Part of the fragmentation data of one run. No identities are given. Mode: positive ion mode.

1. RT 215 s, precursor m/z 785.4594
111.043|158, 131.084|110, 133.085|230, 199.094|110, 287.150|117, 327.156|126, 365.137|429, 366.137|110, 437.235|158, 438.231|107, 481.259|148, 567.284|120, 569.320|126, 773.964|139, 774.954|158, 774.969|135, 776.431|126, 782.471|649, 782.978|731, 783.249|202, 783.478|366, 785.456|999

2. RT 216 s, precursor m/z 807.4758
125.095|83, 133.085|289, 177.092|92, 177.110|117, 197.129|79, 219.129|77, 287.147|96, 305.150|75, 375.194|87, 385.139|102, 393.206|94, 437.243|96, 481.258|100, 569.319|148, 613.346|119, 796.478|112, 798.457|123, 798.944|83, 804.485|672, 804.987|627, 805.494|522, 807.465|999

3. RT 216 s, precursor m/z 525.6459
133.085|999, 134.089|344, 177.110|967, 195.119|344, 221.141|408, 266.160|264, 283.174|424, 301.095|352, 313.849|336, 353.217|288, 371.225|487, 382.718|248, 415.247|400, 437.236|264, 459.278|456, 496.290|368, 503.315|368, 505.311|408, 516.308|416, 523.629|456, 523.974|384, 525.640|983

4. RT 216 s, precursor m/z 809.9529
133.085|140, 177.120|57, 193.119|62, 199.110|55, 265.110|58, 351.206|63, 357.134|62, 395.210|60, 451.264|53, 453.272|50, 482.262|62, 569.325|58, 613.340|78, 617.260|53, 631.928|53, 780.199|53, 805.986|68, 806.434|162, 806.963|729, 807.465|564, 807.968|360, 809.946|999

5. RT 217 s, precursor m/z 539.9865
133.085|445, 165.052|176, 177.114|187, 195.116|313, 221.135|176, 253.116|187, 254.142|214, 265.160|187, 283.171|285, 309.187|236, 327.198|263, 333.160|176, 459.265|329, 481.262|285, 530.979|247, 532.642|231, 536.660|203, 536.988|263, 537.333|225, 537.964|241, 538.311|379, 539.981|999

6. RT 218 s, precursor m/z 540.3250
133.086|999, 177.111|512, 178.114|565, 197.097|394, 201.113|500, 227.130|394, 239.145|710, 240.147|381, 283.172|854, 302.675|394, 307.168|381, 316.068|394, 327.201|959, 350.230|381, 357.876|500, 404.233|460, 415.247|539, 437.251|525, 529.792|394, 537.337|880, 538.300|670, 538.647|500

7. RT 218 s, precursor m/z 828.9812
111.042|115, 127.079|123, 131.068|170, 131.085|151, 133.085|278, 165.091|147, 188.112|115, 273.140|131, 325.192|135, 364.724|115, 375.200|123, 433.248|135, 469.797|127, 619.334|119, 626.616|135, 635.121|123, 809.474|178, 817.984|210, 818.482|186, 826.500|408, 826.997|654, 828.976|999

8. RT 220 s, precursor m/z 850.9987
120.081|121, 123.040|141, 133.085|224, 177.109|131, 191.105|114, 201.126|107, 221.112|141, 227.100|145, 229.123|124, 242.145|127, 244.131|117, 261.144|117, 262.138|155, 359.217|148, 472.261|114, 569.324|207, 613.333|114, 847.581|127, 848.508|338, 849.016|417, 849.304|114, 850.996|999

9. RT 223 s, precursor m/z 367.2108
109.064|77, 113.094|71, 125.077|68, 125.099|68, 155.106|127, 175.132|68, 193.119|118, 195.030|68, 195.097|999, 196.099|192, 205.074|68, 219.099|71, 231.093|84, 247.092|71, 267.150|111, 291.151|93, 331.182|111, 332.993|71, 364.215|77, 365.134|619, 365.191|250, 367.206|210

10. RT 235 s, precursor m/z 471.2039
114.107|66, 133.066|108, 135.038|134, 137.057|66, 147.049|84, 156.070|66, 177.981|66, 179.082|71, 183.099|61, 189.094|61, 229.088|66, 234.072|66, 235.072|61, 261.107|190, 263.114|63, 309.146|999, 310.148|158, 311.150|95, 313.057|69, 321.118|61, 360.654|63, 390.702|69

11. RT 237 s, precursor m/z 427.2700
125.064|104, 131.082|81, 143.098|92, 155.080|81, 201.093|92, 215.174|85, 233.072|88, 269.165|123, 289.214|85, 324.135|158, 325.145|85, 329.083|104, 371.168|88, 373.224|88, 377.094|111, 377.224|96, 386.124|100, 389.256|88, 410.162|92, 418.686|88, 425.252|119, 427.264|999

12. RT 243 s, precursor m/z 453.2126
108.047|112, 109.104|112, 123.086|107, 131.087|107, 209.079|107, 229.073|102, 233.186|102, 245.145|112, 280.038|107, 291.158|149, 306.179|130, 317.207|102, 335.178|107, 348.045|112, 389.198|107, 393.218|139, 405.097|116, 433.208|400, 433.251|181, 435.216|112, 451.268|502, 453.207|999

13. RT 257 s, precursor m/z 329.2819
95.049|79, 103.052|59, 140.135|54, 147.123|69, 149.058|290, 164.053|57, 177.086|118, 182.105|57, 185.116|91, 193.122|66, 199.096|59, 226.216|999, 227.220|150, 238.084|59, 257.190|93, 286.280|197, 294.211|89, 298.116|57, 300.128|57, 310.207|57, 327.232|101, 329.281|113

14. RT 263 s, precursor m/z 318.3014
99.045|76, 101.063|54, 118.082|51, 142.092|70, 170.042|51, 181.049|54, 211.062|54, 243.052|51, 247.077|54, 256.178|60, 263.194|51, 279.130|62, 282.211|54, 283.274|51, 298.154|60, 318.300|999

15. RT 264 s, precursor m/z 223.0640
103.001|347, 117.058|278, 118.996|264, 125.064|305, 137.013|264, 137.067|291, 137.094|361, 158.028|291, 162.970|486, 165.986|375, 169.012|305, 169.031|305, 174.972|333, 178.964|278, 184.085|291, 190.997|319, 192.001|291, 192.989|291, 207.031|999, 208.032|597, 209.009|541, 211.108|333

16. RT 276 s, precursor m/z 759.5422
151.073|38, 177.124|43, 193.121|55, 220.804|44, 240.230|999, 241.234|160, 242.241|38, 295.168|41, 307.273|49, 343.294|817, 344.297|297, 345.294|74, 365.271|215, 366.281|66, 397.061|43, 469.658|38, 534.850|41, 542.487|49, 567.047|41, 573.714|43, 644.398|41, 748.582|46

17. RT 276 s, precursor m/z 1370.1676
107.086|64, 140.084|84, 145.973|62, 213.120|62, 240.231|999, 241.137|67, 241.233|280, 245.155|62, 251.143|70, 343.291|548, 344.296|227, 365.280|81, 385.710|76, 414.170|62, 451.280|87, 601.266|62, 685.579|165, 686.586|224, 707.553|62, 1027.874|313, 1028.867|92, 1029.858|106

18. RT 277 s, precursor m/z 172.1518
95.084|89, 100.074|109, 111.044|78, 114.102|74, 122.087|93, 128.115|82, 129.105|78, 130.006|82, 132.003|74, 135.112|78, 136.049|74, 140.104|82, 142.122|206, 148.979|82, 149.943|74, 150.012|74, 150.063|101, 153.089|78, 153.115|101, 156.138|89, 159.047|86, 172.149|999

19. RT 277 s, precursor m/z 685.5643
118.091|47, 167.094|45, 176.100|45, 216.790|45, 233.162|45, 240.231|999, 241.138|43, 241.235|225, 277.101|43, 343.294|725, 344.300|198, 365.282|60, 376.960|47, 429.190|49, 445.018|43, 461.893|47, 485.802|43, 539.806|50, 541.317|50, 617.103|47, 635.382|45, 667.367|63

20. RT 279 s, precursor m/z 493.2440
127.115|55, 137.090|57, 149.095|83, 151.108|78, 190.048|57, 198.099|63, 205.139|65, 207.138|55, 252.203|60, 263.107|57, 274.127|57, 286.889|60, 309.213|63, 345.151|57, 357.151|63, 411.292|57, 456.367|70, 457.247|102, 461.367|68, 477.286|63, 491.268|94, 493.239|999

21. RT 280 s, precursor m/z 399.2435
121.063|426, 127.037|500, 175.148|407, 183.028|962, 193.011|629, 197.121|426, 203.063|407, 209.117|444, 213.039|426, 217.127|407, 227.124|943, 239.138|536, 269.048|555, 301.071|999, 312.057|481, 313.074|555, 328.095|426, 329.062|610, 358.070|426, 361.280|444, 373.090|647, 388.118|500

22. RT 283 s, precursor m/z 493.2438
123.082|44, 125.095|46, 133.096|48, 145.095|48, 153.091|46, 155.098|50, 177.101|46, 183.118|46, 195.097|48, 221.112|50, 225.112|54, 281.250|50, 283.149|48, 297.235|46, 345.166|50, 366.184|46, 373.238|48, 415.232|48, 477.306|91, 491.240|64, 491.294|116, 493.240|999

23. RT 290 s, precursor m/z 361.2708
105.032|161, 149.025|50, 149.093|50, 155.103|61, 163.074|280, 164.074|61, 189.101|53, 208.100|55, 226.215|999, 227.218|134, 287.270|50, 307.199|58, 319.144|82, 323.098|61, 358.328|58, 359.144|61, 359.211|50

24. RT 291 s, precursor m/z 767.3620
149.098|101, 173.094|101, 317.213|121, 330.961|101, 333.159|263, 333.209|113, 335.218|999, 336.216|133, 337.103|243, 352.216|117, 361.179|109, 425.080|146, 426.250|105, 455.131|162, 456.132|178, 502.300|109, 527.251|101, 558.629|109, 698.960|129, 732.456|133, 747.459|101, 765.437|154

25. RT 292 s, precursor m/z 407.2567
121.038|120, 125.097|79, 128.992|105, 156.097|83, 159.107|75, 175.059|75, 207.149|101, 213.106|83, 230.052|83, 236.107|79, 271.196|98, 298.162|86, 303.157|90, 319.670|79, 321.172|79, 324.132|83, 348.984|116, 387.221|98, 389.237|188, 399.209|98, 405.261|90, 407.252|999

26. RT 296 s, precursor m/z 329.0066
91.057|75, 98.983|999, 105.030|108, 117.944|79, 123.117|69, 136.077|75, 149.059|121, 161.127|75, 174.991|439, 175.107|79, 175.997|128, 176.987|259, 183.131|69, 184.088|85, 187.099|72, 211.130|75, 227.160|75, 250.996|79, 252.996|141, 267.258|72, 269.169|75, 289.147|79

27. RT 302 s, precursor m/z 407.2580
97.068|66, 109.065|69, 121.039|177, 121.105|90, 122.049|76, 127.110|66, 134.941|73, 147.056|80, 149.132|66, 167.143|90, 237.116|73, 278.135|73, 316.673|69, 355.189|73, 360.295|69, 361.194|69, 373.260|69, 389.240|253, 390.245|132, 404.253|69, 405.223|73, 407.253|999

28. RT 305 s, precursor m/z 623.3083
91.055|55, 123.082|85, 173.117|55, 205.128|55, 223.053|53, 235.146|53, 237.055|49, 243.192|68, 261.115|55, 334.072|51, 376.165|51, 399.268|58, 404.257|51, 449.221|51, 586.332|64, 589.340|58, 607.294|77, 619.392|81, 621.312|105, 621.344|147, 621.409|158, 623.303|999

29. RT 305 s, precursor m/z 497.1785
133.087|74, 139.114|71, 153.128|84, 168.109|81, 185.014|71, 228.153|71, 239.729|88, 253.153|88, 259.143|74, 271.160|71, 272.198|78, 293.207|88, 323.202|71, 337.164|78, 341.210|78, 378.193|78, 428.342|71, 459.324|74, 463.311|81, 479.269|71, 481.343|71, 497.178|999

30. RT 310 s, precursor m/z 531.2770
91.054|43, 95.049|52, 105.067|32, 111.042|32, 119.085|999, 120.087|99, 133.063|110, 134.071|32, 177.090|37, 199.110|34, 235.150|51, 237.164|29, 243.100|30, 263.126|166, 264.127|40, 277.102|26, 307.116|32, 397.197|52, 398.200|37, 411.184|41, 529.346|27, 531.271|139

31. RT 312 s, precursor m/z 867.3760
97.062|98, 135.081|179, 147.085|118, 151.076|98, 172.112|102, 219.118|102, 225.052|114, 269.263|167, 393.311|110, 394.321|98, 437.187|179, 438.200|102, 449.277|135, 452.232|98, 453.166|999, 454.168|281, 454.208|98, 455.163|163, 455.294|130, 458.523|110, 865.433|114, 867.379|110

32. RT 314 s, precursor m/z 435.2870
104.043|65, 119.088|98, 121.041|148, 122.041|57, 127.115|50, 135.083|81, 143.100|57, 155.110|50, 179.099|48, 197.100|60, 201.017|53, 281.130|55, 295.148|53, 311.051|48, 349.126|53, 360.220|53, 381.121|48, 405.273|50, 417.211|53, 417.275|69, 433.212|62, 435.282|999

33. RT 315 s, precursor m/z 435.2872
109.102|90, 119.083|90, 121.040|205, 121.098|85, 135.080|81, 146.101|85, 167.110|85, 173.095|111, 222.127|81, 224.099|94, 241.221|111, 245.190|90, 291.179|102, 298.144|85, 343.967|85, 369.253|85, 380.249|132, 388.065|98, 417.271|196, 433.193|85, 433.252|94, 435.282|999

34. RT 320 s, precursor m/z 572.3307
120.956|139, 125.096|95, 147.119|80, 196.137|80, 210.124|139, 227.125|246, 245.141|113, 289.142|999, 290.144|199, 311.124|92, 381.235|89, 383.206|104, 385.221|145, 387.220|113, 397.217|101, 399.235|89, 415.229|196, 497.311|110, 539.307|89, 555.314|249, 556.324|101, 557.327|285

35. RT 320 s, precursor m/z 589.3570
95.082|164, 144.089|105, 173.097|101, 183.099|97, 189.114|105, 207.103|93, 227.124|181, 228.132|126, 289.142|999, 306.176|143, 307.157|97, 357.218|93, 381.225|105, 385.217|118, 386.217|101, 395.243|97, 399.145|101, 553.338|131, 555.318|223, 556.306|110, 557.324|202, 575.383|118

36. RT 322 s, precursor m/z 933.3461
105.032|54, 149.058|87, 160.990|55, 249.041|116, 267.051|199, 268.060|57, 309.042|65, 327.052|110, 346.064|56, 347.007|53, 371.078|301, 372.079|66, 389.089|115, 451.032|244, 469.044|357, 471.041|52, 619.222|999, 620.227|392, 621.220|126, 622.214|55, 637.241|105, 933.339|81

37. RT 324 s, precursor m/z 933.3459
149.058|107, 160.987|86, 179.000|99, 197.010|67, 249.043|116, 267.052|106, 327.054|101, 337.103|58, 345.064|115, 347.010|68, 371.080|241, 389.087|130, 451.035|272, 469.045|187, 470.044|124, 471.036|62, 619.223|999, 620.225|327, 621.226|103, 637.231|150, 638.235|50, 933.348|72

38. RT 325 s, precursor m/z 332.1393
100.048|23, 105.032|302, 106.037|60, 107.008|27, 127.109|27, 138.964|25, 139.144|23, 149.059|999, 150.062|192, 195.047|28, 207.095|22, 211.131|25, 272.874|21, 289.204|31, 313.196|28

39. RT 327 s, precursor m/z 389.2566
128.059|124, 135.078|259, 138.117|63, 145.063|63, 154.934|75, 155.084|66, 159.082|66, 171.096|89, 173.094|268, 191.106|999, 192.107|394, 201.150|104, 227.127|155, 231.081|69, 237.147|564, 238.149|242, 245.138|158, 307.165|109, 323.117|72, 341.134|155, 359.136|98, 369.234|72

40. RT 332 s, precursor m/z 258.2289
91.049|53, 109.101|104, 110.105|48, 111.080|48, 123.117|108, 135.117|48, 153.086|53, 163.070|60, 164.079|51, 174.090|58, 177.173|48, 183.172|258, 184.169|78, 186.181|60, 189.158|58, 203.148|48, 213.042|53, 239.111|55, 240.230|999, 241.216|583, 242.223|249, 243.222|85

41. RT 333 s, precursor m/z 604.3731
221.914|109, 227.124|679, 293.204|121, 294.186|109, 337.104|154, 365.132|113, 369.217|117, 381.229|210, 397.219|206, 398.220|239, 399.237|655, 400.241|190, 415.231|550, 416.240|291, 551.315|190, 569.329|999, 570.340|186, 586.338|121, 587.340|129, 601.327|129, 601.404|121, 604.381|307

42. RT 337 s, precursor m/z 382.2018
93.068|80, 107.046|320, 127.116|84, 133.084|93, 133.109|89, 143.104|80, 147.117|101, 151.115|97, 190.125|89, 191.104|430, 193.109|97, 195.178|93, 203.082|93, 223.189|93, 234.041|80, 237.144|101, 307.311|89, 317.187|89, 347.234|89, 361.172|105, 379.117|93, 382.201|999

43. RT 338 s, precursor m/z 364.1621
95.081|145, 107.085|145, 121.098|175, 126.051|153, 135.080|168, 161.127|206, 164.076|145, 175.180|160, 177.112|145, 189.131|175, 213.080|168, 219.136|145, 239.117|183, 244.104|145, 251.191|175, 252.241|160, 287.198|122, 326.273|153, 327.257|145, 351.769|160, 362.244|160, 364.158|999

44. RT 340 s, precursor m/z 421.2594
109.100|41, 115.110|81, 119.083|87, 129.073|41, 138.004|55, 159.072|39, 171.117|41, 177.090|39, 209.970|41, 223.153|51, 237.082|43, 259.168|41, 286.250|41, 287.169|49, 290.900|45, 311.163|45, 339.211|43, 359.292|51, 366.141|45, 419.238|61, 419.270|104, 421.254|999

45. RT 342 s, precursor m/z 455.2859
111.115|78, 141.112|97, 153.131|63, 154.937|69, 175.138|66, 187.135|63, 191.140|72, 209.151|75, 222.097|63, 227.126|63, 255.231|63, 263.111|72, 266.110|601, 277.180|72, 277.210|63, 311.190|63, 325.279|72, 338.056|85, 379.133|72, 438.341|66, 453.296|103, 455.282|999

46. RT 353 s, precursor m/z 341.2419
100.001|57, 105.033|331, 106.036|66, 111.073|48, 111.115|44, 117.069|44, 138.088|228, 163.075|999, 164.078|96, 171.096|44, 172.068|46, 193.113|46, 209.151|46, 227.127|50, 230.031|44, 240.229|64, 241.239|61, 268.204|53, 292.779|64, 305.216|46, 321.161|57, 341.241|368

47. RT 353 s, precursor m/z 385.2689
116.060|86, 125.093|82, 137.111|89, 149.047|101, 151.093|74, 153.039|93, 175.133|78, 182.119|187, 188.118|89, 226.213|54, 240.235|194, 241.233|82, 270.031|78, 279.193|82, 299.144|74, 331.207|82, 353.265|89, 362.158|101, 385.267|999

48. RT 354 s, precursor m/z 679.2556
137.139|86, 151.112|70, 173.047|73, 177.106|67, 217.001|76, 227.207|67, 229.202|70, 246.065|70, 250.177|89, 281.143|80, 335.214|80, 337.103|853, 337.184|185, 338.107|261, 338.181|80, 339.105|181, 360.140|73, 365.134|999, 366.138|210, 505.248|95, 627.396|80, 669.886|70

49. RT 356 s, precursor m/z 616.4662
89.059|44, 114.975|58, 117.094|42, 133.084|44, 177.109|42, 178.119|42, 199.150|42, 205.138|67, 229.217|100, 245.134|46, 265.160|62, 295.719|58, 365.123|48, 411.275|48, 459.278|69, 531.226|52, 531.352|44, 599.434|324, 600.445|143, 601.435|52, 610.950|69, 616.462|999

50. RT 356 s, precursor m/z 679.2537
105.031|76, 229.986|80, 240.098|80, 243.118|94, 243.161|156, 253.210|149, 256.162|83, 270.152|83, 287.187|90, 333.163|101, 335.221|114, 337.103|999, 338.108|232, 339.103|101, 351.168|87, 355.158|160, 365.137|544, 366.143|208, 407.137|80, 515.390|111, 642.327|80, 676.419|108

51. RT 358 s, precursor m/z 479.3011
109.094|65, 125.059|68, 149.060|55, 156.092|99, 163.071|82, 169.051|68, 183.102|65, 227.121|75, 247.114|82, 262.119|72, 281.210|89, 281.797|79, 284.189|65, 289.232|72, 301.184|68, 305.213|86, 327.196|72, 345.166|79, 359.243|65, 398.323|79, 463.330|65, 479.299|999

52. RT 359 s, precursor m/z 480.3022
121.105|290, 129.069|333, 139.072|275, 141.114|376, 143.105|347, 171.058|376, 173.152|304, 174.157|318, 177.114|362, 212.135|318, 225.160|318, 237.141|290, 238.158|333, 279.084|290, 385.239|333, 398.327|304, 411.686|333, 444.324|492, 464.345|318, 477.295|290, 478.341|304, 480.300|999

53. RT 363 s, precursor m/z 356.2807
105.032|461, 111.077|52, 121.064|57, 127.075|40, 133.088|42, 137.030|46, 139.079|44, 147.073|40, 163.074|999, 177.087|46, 179.072|46, 209.122|86, 227.126|316, 228.133|27, 315.295|48, 332.299|31, 333.186|40, 345.099|40, 353.198|40

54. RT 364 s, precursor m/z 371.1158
105.032|946, 106.037|128, 107.042|94, 161.132|94, 163.074|999, 164.168|94, 178.998|83, 180.997|83, 197.154|83, 226.008|83, 247.002|90, 264.228|90, 283.257|87, 293.025|121, 309.096|109, 310.094|177, 312.101|87, 352.190|87, 368.150|151, 369.130|158, 369.364|87, 371.115|848

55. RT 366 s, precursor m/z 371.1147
105.032|874, 105.064|97, 106.037|242, 123.115|89, 130.977|77, 160.991|77, 163.074|999, 164.068|77, 165.022|81, 183.137|81, 191.121|81, 253.013|181, 253.981|85, 254.028|81, 268.271|101, 313.055|81, 353.271|125, 354.265|89, 359.040|93, 368.136|181, 369.115|298, 371.113|862

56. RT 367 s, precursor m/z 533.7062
105.033|145, 163.074|157, 164.080|34, 249.092|30, 283.023|21, 295.087|32, 301.034|22, 301.105|77, 302.109|20, 319.049|24, 351.146|32, 362.126|999, 363.132|142, 364.122|44, 381.100|101, 382.097|24, 399.113|181, 400.113|52, 503.136|162, 504.137|68, 521.143|28, 531.371|22

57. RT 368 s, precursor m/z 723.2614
105.033|29, 365.132|123, 366.138|76, 367.154|28, 381.108|999, 382.113|281, 383.111|123, 721.430|21, 721.475|27

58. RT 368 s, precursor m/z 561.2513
105.030|136, 125.095|106, 153.094|92, 162.944|112, 177.109|82, 201.135|82, 221.156|75, 228.117|75, 279.226|78, 281.045|140, 299.054|119, 335.098|99, 337.109|280, 355.115|208, 362.123|334, 363.129|85, 390.175|999, 390.679|348, 421.245|92, 527.310|140, 543.391|89, 561.250|205

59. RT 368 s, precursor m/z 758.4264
143.006|29, 146.981|75, 203.040|20, 221.053|71, 299.158|25, 321.141|113, 365.133|106, 399.249|207, 400.253|99, 415.150|23, 421.231|999, 422.226|24

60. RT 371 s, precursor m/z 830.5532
95.051|57, 105.066|55, 107.087|55, 147.116|70, 176.131|57, 177.106|57, 193.122|55, 193.147|57, 227.200|999, 228.204|231, 233.180|99, 255.232|65, 283.167|55, 407.317|57, 494.261|60, 642.770|65, 664.474|60, 730.348|57, 813.517|259, 814.518|94, 815.517|62, 830.544|964

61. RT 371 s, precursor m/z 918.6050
175.990|100, 227.200|701, 228.201|145, 229.922|120, 245.936|103, 320.922|94, 321.928|103, 342.928|136, 399.178|91, 416.943|87, 433.929|94, 545.336|116, 565.967|181, 675.965|113, 677.971|194, 678.969|94, 789.987|236, 790.986|87, 835.506|126, 902.564|97, 915.073|91, 918.603|999

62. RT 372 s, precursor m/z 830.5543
105.070|105, 134.090|93, 135.079|101, 147.114|77, 151.071|85, 194.179|81, 227.199|941, 228.204|182, 279.114|85, 287.146|81, 291.160|101, 291.204|132, 307.191|89, 327.200|93, 330.137|101, 353.228|85, 420.262|101, 429.256|89, 515.367|81, 813.517|290, 828.570|89, 830.542|999

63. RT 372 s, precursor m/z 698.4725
105.031|86, 109.065|146, 117.067|89, 125.059|100, 163.072|93, 164.076|86, 177.111|82, 227.200|999, 228.129|96, 228.202|178, 277.187|86, 297.942|86, 389.265|93, 399.173|171, 474.294|93, 539.326|111, 681.442|303, 682.446|143, 692.379|100, 695.408|111, 695.527|93, 696.437|86

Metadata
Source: Homo sapiens
Instrument: maXis
Study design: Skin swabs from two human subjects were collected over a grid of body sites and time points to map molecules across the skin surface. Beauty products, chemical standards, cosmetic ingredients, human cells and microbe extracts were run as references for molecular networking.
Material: skin swab
Study: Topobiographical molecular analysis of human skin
